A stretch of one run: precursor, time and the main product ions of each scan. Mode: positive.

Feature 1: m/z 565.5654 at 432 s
strong (>30%): 282.267 310.300
medium (5-30%): 281.283 283.270 299.294 309.316 311.302 327.326 328.331
weak (<5%): 284.274 300.296 312.306 565.561

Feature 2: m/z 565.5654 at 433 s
strong (>30%): 282.267 310.300
medium (5-30%): 281.283 283.270 299.295 300.297 309.315 311.304 327.328 328.331
weak (<5%): 284.275 312.311 565.563

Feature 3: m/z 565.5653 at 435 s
strong (>30%): 282.267 310.300
medium (5-30%): 281.283 283.270 299.294 309.315 311.303 327.327 565.565
weak (<5%): 284.275 300.298 312.304 328.330

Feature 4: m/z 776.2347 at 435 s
strong (>30%): 223.047 299.051 355.061 356.063 359.021
medium (5-30%): 149.021 167.034 225.029 266.986 281.040 284.997 297.068 300.051 301.048 341.010 357.060 360.019 361.018 371.093 372.095 373.089 429.081 430.080 431.079 445.117
weak (<5%): 73.013 224.046 239.079 285.996 286.994 303.009 342.014 358.061 415.029 416.031 446.113

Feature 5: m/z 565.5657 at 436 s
strong (>30%): 282.266 310.300
medium (5-30%): 281.283 283.269 299.294 309.316 311.303 327.326
weak (<5%): 300.295 312.306 328.329 565.568

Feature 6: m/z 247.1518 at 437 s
strong (>30%): 124.061
medium (5-30%): 107.032 120.054 125.063 148.063 154.050 165.091
weak (<5%): 83.029 103.026 149.067

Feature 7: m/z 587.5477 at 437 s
strong (>30%): 587.547
medium (5-30%): 558.017
weak (<5%): 263.126 419.118 438.187 475.172 475.988 531.264 532.243 585.365 585.431

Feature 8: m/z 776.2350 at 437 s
strong (>30%): 299.049 355.061 356.062 359.019
medium (5-30%): 73.014 149.021 167.034 223.048 224.048 225.029 266.986 281.039 284.997 285.998 286.996 297.069 300.050 301.047 341.009 357.060 360.020 361.016 371.093 372.093 373.087 429.082 430.081 431.082 445.116
weak (<5%): 91.028 221.071 268.965 298.074 342.006 358.058 415.027

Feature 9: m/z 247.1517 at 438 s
strong (>30%): 124.061 148.064
medium (5-30%): 107.032 120.055 125.063 154.049 165.092
weak (<5%): 70.032 83.028 123.057 149.067 172.090 189.094

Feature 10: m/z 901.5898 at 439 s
strong (>30%): 901.590
weak (<5%): 369.254 370.256

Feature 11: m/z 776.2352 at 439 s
strong (>30%): 223.047 284.998 299.051 355.061 356.063 359.021
medium (5-30%): 149.022 167.035 224.049 225.028 266.987 268.965 281.038 285.999 298.069 300.050 301.047 303.011 341.009 342.008 357.057 358.060 360.020 361.022 371.092 372.096 373.068 429.082 430.082 431.083 445.118
weak (<5%): 267.986 302.050 362.025 437.182

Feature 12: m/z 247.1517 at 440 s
strong (>30%): 124.061
medium (5-30%): 83.029 107.032 120.054 125.065 148.064 154.051 165.091
weak (<5%): 93.041 98.031 172.090 189.095

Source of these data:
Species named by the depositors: Skin microbe isolates
MS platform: impact HD
Material: culture extract of skin isolate
Setting: human skin isolate
Medium: TSB
Extract: SPE HLB, 100% MeOH elution
Dataset: Human Skin Microbiome Isolates
MassIVE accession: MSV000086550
